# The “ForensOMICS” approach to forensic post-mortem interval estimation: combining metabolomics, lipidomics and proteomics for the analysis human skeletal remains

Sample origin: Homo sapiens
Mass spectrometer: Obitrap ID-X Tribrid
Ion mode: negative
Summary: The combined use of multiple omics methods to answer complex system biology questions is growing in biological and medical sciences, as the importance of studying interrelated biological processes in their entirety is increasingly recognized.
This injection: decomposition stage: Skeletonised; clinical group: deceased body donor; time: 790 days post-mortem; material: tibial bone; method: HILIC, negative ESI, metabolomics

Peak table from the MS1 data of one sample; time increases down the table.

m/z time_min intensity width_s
495.220 3.58 9.2e4 6
445.220 3.58 3.4e4 22
763.460 3.58 3.1e4 3
471.258 3.58 2.5e4 6
444.222 3.59 6.7e4 5
596.487 3.59 3.8e4 6
634.470 3.59 3.4e4 6
613.477 3.59 2.6e4 7
608.524 3.63 4.6e4 6
511.435 3.63 3.1e4 8
586.458 3.63 2.5e4 8
431.311 3.65 3.9e4 5
575.466 3.66 4.6e4 8
582.472 3.67 4.7e4 10
1029.588 3.68 2.5e4 7
591.427 3.68 2.3e4 5
896.182 3.68 2.2e4 6
879.192 3.69 6.1e4 5
1075.577 3.70 4.1e4 6
955.189 3.70 3.3e4 7
696.449 3.70 3.0e4 8
572.443 3.71 2.8e4 9
599.462 3.72 3.5e4 10
356.305 3.73 5.5e4 5
957.188 3.73 2.9e4 4
1069.168 3.73 2.2e4 2
553.481 3.74 9.4e4 6
534.487 3.74 4.4e4 9
956.189 3.74 2.8e4 6
600.810 3.74 2.3e4 44
574.448 3.76 4.6e4 7
602.444 3.76 3.5e4 6
678.813 3.76 2.1e4 37
413.362 3.78 9.4e4 19
491.248 3.80 3.8e4 12
414.365 3.80 2.8e4 16
535.491 3.80 2.1e4 11
519.407 3.81 2.3e4 6
578.807 3.81 2.2e4 31
463.894 3.81 2.2e4 57
380.294 3.82 8.1e4 5
458.817 3.83 2.3e4 4
505.331 3.83 2.1e4 5
655.300 3.85 3.1e4 14
423.325 3.85 2.8e4 5
559.471 3.86 2.5e4 28
454.388 3.86 2.2e4 6
603.497 3.87 2.6e4 10
452.342 3.88 4.7e4 14
368.258 3.89 9.0e4 5
569.404 3.89 3.8e4 14
683.311 3.89 2.8e4 13
385.358 3.90 9.8e4 15
829.711 3.90 6.1e4 11
682.488 3.90 5.5e4 11
398.304 3.90 4.0e4 6
787.664 3.90 3.6e4 11
519.326 3.91 6.4e4 15
446.234 3.91 4.2e4 4
473.253 3.91 2.8e4 6
442.240 3.92 8.3e4 5
409.367 3.92 2.8e4 13
568.402 3.93 1.0e5 14
788.667 3.93 2.2e4 18
441.357 3.94 6.9e4 6
560.503 3.94 3.0e4 8
468.329 3.96 4.7e4 15
587.313 3.96 4.2e4 13
532.822 3.96 2.6e4 8
537.898 3.97 2.6e4 22
394.273 3.98 3.4e4 7
717.628 4.00 2.4e4 13
647.484 4.02 2.2e4 12
604.459 4.03 3.7e4 8
684.424 4.03 2.2e4 28
467.291 4.04 4.3e4 5
477.320 4.05 8.1e4 6
494.311 4.05 3.3e4 5
451.316 4.05 3.0e4 4
860.782 4.05 2.7e4 11
377.243 4.05 2.6e4 53
788.550 4.05 2.4e4 7
459.325 4.06 5.2e4 5
794.507 4.09 5.2e4 6
742.545 4.09 3.6e4 7
581.504 4.09 3.1e4 13
577.481 4.12 7.5e4 12
707.471 4.12 5.5e4 6
383.144 4.14 2.9e4 10
1021.688 4.16 4.1e4 6
380.861 4.16 3.3e4 16
652.810 4.16 2.5e4 23
479.372 4.17 2.5e4 5
691.500 4.21 2.9e4 5
439.414 4.22 4.9e4 7
808.191 4.22 4.4e4 5
1022.690 4.22 2.2e4 6
664.561 4.24 5.3e4 6
917.170 4.24 5.1e4 4
871.180 4.24 4.9e4 4
